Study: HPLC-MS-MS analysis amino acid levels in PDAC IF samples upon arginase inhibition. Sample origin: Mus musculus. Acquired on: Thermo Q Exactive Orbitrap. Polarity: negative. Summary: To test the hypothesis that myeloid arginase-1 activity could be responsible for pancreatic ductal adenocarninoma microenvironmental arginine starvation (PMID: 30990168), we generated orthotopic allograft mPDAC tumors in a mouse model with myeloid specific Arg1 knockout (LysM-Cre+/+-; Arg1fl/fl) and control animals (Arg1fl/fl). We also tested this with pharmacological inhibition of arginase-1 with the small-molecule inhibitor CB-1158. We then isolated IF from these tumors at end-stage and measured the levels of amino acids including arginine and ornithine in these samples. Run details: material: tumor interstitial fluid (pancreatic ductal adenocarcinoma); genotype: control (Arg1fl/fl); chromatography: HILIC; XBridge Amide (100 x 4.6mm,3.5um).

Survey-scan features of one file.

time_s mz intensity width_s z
548 327.000 2.4e4 7 -
550 366.961 3.4e4 6 -
550 397.967 3.1e4 9 -
551 499.107 9.5e4 10 -
551 439.086 7.8e4 10 -
551 364.946 4.5e4 15 -
551 421.006 4.2e4 12 -
551 247.985 4.1e4 6 -
551 350.017 3.5e4 7 -
551 132.067 2.4e4 7 -
552 120.070 6.0e5 16 -
552 366.987 4.2e5 10 1
552 156.937 3.9e5 13 -
552 157.044 3.4e5 10 -
552 156.783 2.0e5 13 -
552 464.963 2.0e5 9 -
552 164.012 1.8e5 12 -
552 360.985 9.4e4 12 -
552 201.017 6.4e4 12 -
552 158.970 6.0e4 6 -
552 319.044 3.8e4 6 -
554 240.952 2.8e5 12 -
554 154.058 2.3e5 22 -
554 328.901 2.1e5 9 -
554 194.937 2.0e5 9 -
554 310.934 2.0e5 10 -
554 330.870 1.8e5 7 -
554 408.912 1.4e5 10 -
554 186.017 1.3e5 14 -
554 172.002 1.3e5 19 -
554 157.402 1.2e5 15 -
554 426.878 1.0e5 9 -
554 232.893 9.1e4 7 -
554 60.019 9.1e4 13 -
554 330.898 9.1e4 7 -
554 230.923 8.3e4 9 -
554 326.989 7.6e4 13 -
554 428.847 7.1e4 6 -
554 284.978 6.6e4 12 -
554 128.960 6.4e4 13 -
554 382.956 5.9e4 7 -
554 428.876 5.6e4 7 -
554 159.965 4.8e4 10 -
554 139.051 4.4e4 19 -
554 90.031 4.3e4 13 -
554 313.053 4.0e4 10 -
554 110.899 3.7e4 12 -
554 314.980 3.3e4 9 -
554 427.008 3.2e4 6 -
555 338.930 4.2e5 9 -
555 157.197 3.2e5 7 -
555 436.907 1.8e5 10 -
555 356.941 1.1e5 6 -
555 89.048 1.0e5 42 -
555 340.927 9.5e4 7 -
555 300.049 8.1e4 13 -
555 454.919 7.9e4 6 -
555 139.976 7.2e4 10 -
555 228.064 6.9e4 12 -
555 143.971 6.4e4 10 -
555 438.904 6.0e4 6 -
555 118.931 5.4e4 10 -
555 258.964 5.1e4 9 -
555 212.033 4.3e4 12 -
555 268.947 3.9e4 9 -
557 420.933 2.3e5 7 -
557 333.059 2.1e5 11 -
557 392.938 1.8e5 7 -
557 314.896 1.3e5 4 -
557 160.993 1.2e5 12 -
557 97.977 1.1e5 11 -
557 158.982 8.1e4 7 -
557 216.919 7.2e4 6 -
557 62.021 6.7e4 9 -
557 314.924 6.4e4 7 -
557 313.044 6.0e4 6 -
557 448.988 5.1e4 9 -
557 136.942 5.0e4 9 -
557 483.134 3.9e4 10 -
557 91.051 3.7e4 14 -
558 322.956 4.7e5 9 1
558 156.939 3.8e5 11 -
558 156.981 2.0e5 19 -
558 157.011 1.9e5 9 -
558 294.961 1.5e5 10 -
558 312.926 1.4e5 7 -
558 269.005 1.2e5 11 -
558 157.912 1.1e5 9 -
558 438.945 5.7e4 6 -
558 89.035 5.5e4 10 -
560 224.978 4.0e5 11 -
560 376.964 2.2e5 9 -
560 458.967 1.0e5 11 -
560 245.076 8.4e4 16 -
561 141.060 6.5e5 11 -
561 404.959 3.3e5 10 -
561 486.961 1.7e5 11 -
561 394.930 9.6e4 9 -
561 214.950 8.9e4 10 -
561 476.934 6.6e4 8 -
562 141.801 3.1e5 7 -
562 157.012 1.5e5 30 -
562 236.065 7.3e4 24 -
562 80.251 4.5e4 7 -
564 298.950 8.9e4 10 -
564 433.011 6.8e4 13 -
565 141.800 5.6e5 9 -
565 360.990 2.9e5 17 -
565 378.956 2.6e5 18 -
565 296.953 2.4e5 11 -
565 278.987 2.3e5 13 -
565 172.031 2.3e5 50 -
565 321.017 1.9e5 10 -
565 127.006 1.3e5 35 -
565 380.953 8.4e4 10 -
565 426.962 8.2e4 9 -
565 97.027 6.8e4 16 -
567 82.003 3.1e5 13 -
567 321.081 1.8e5 14 -
567 225.062 1.5e5 10 -
567 460.959 1.3e5 31 -
567 351.008 1.3e5 14 -
567 253.217 1.0e5 20 -
567 308.979 6.7e4 16 -
568 198.975 3.7e5 59 -
568 470.988 3.7e5 17 1
568 170.044 3.7e5 52 -
568 222.931 1.9e5 14 -
568 304.881 1.4e5 13 -
568 156.912 1.1e5 10 -
570 141.007 6.7e5 15 -
570 140.962 2.4e5 11 -
570 156.028 2.1e5 31 -
570 442.993 1.7e5 25 -
570 222.997 8.7e4 20 -
570 386.824 7.6e4 13 -
571 280.979 6.8e5 53 -
571 253.031 6.5e5 45 -
571 140.669 6.4e5 18 -
571 223.005 2.1e5 47 -
571 256.236 2.0e5 128 -
571 198.075 1.9e5 46 -
571 390.034 1.3e5 20 -
571 305.083 9.9e4 22 -
571 82.030 5.8e4 8 -
572 127.996 3.4e5 57 -
572 223.111 2.2e5 29 -
572 185.043 1.7e5 55 -
572 304.960 8.3e4 11 -
572 219.108 7.2e4 10 -
574 305.009 3.6e5 27 -
574 417.037 3.0e5 31 -
574 304.990 1.3e5 5 -
574 222.982 1.2e5 21 -
575 362.982 6.2e5 47 -
575 140.842 4.7e5 8 -
575 82.003 3.8e5 8 -
575 387.060 1.7e5 21 -
575 212.090 1.7e5 46 -
575 200.973 1.6e5 42 -
575 102.957 5.9e4 24 -
576 305.165 1.5e5 24 -
576 307.519 9.3e4 28 -
576 92.928 6.5e4 10 -
576 94.925 5.8e4 17 -
578 444.985 4.8e5 28 -
578 364.979 2.1e5 31 -
578 155.032 1.6e5 50 -
578 446.982 1.5e5 21 -
578 97.026 1.3e5 31 -
578 117.260 6.9e4 22 -
579 335.034 3.9e5 43 -
579 141.803 2.7e5 28 -
579 140.238 2.5e5 20 -
579 282.976 2.4e5 46 -
579 76.258 2.2e5 40 -
579 96.758 1.4e5 41 -
579 386.819 9.9e4 15 -
581 141.005 5.3e5 10 -
581 158.082 1.5e5 13 -
581 142.051 1.3e5 8 -
581 323.998 6.9e4 7 -
581 245.076 6.2e4 7 -
582 223.009 6.1e5 49 -
582 140.241 5.9e5 28 -
582 387.000 3.5e5 39 -
582 140.244 1.6e5 10 -
582 141.796 1.5e5 43 -
582 210.008 1.4e5 42 -
582 224.579 8.9e4 21 -
582 117.976 8.7e4 56 -
582 98.025 4.5e4 13 -
584 223.058 1.2e5 50 -
584 304.968 5.9e4 10 -
585 305.169 1.7e5 10 -
585 223.038 1.3e5 21 -
586 223.370 1.2e5 18 -
586 304.462 6.9e4 32 -
588 223.011 4.4e5 45 -
588 282.958 2.1e5 46 -
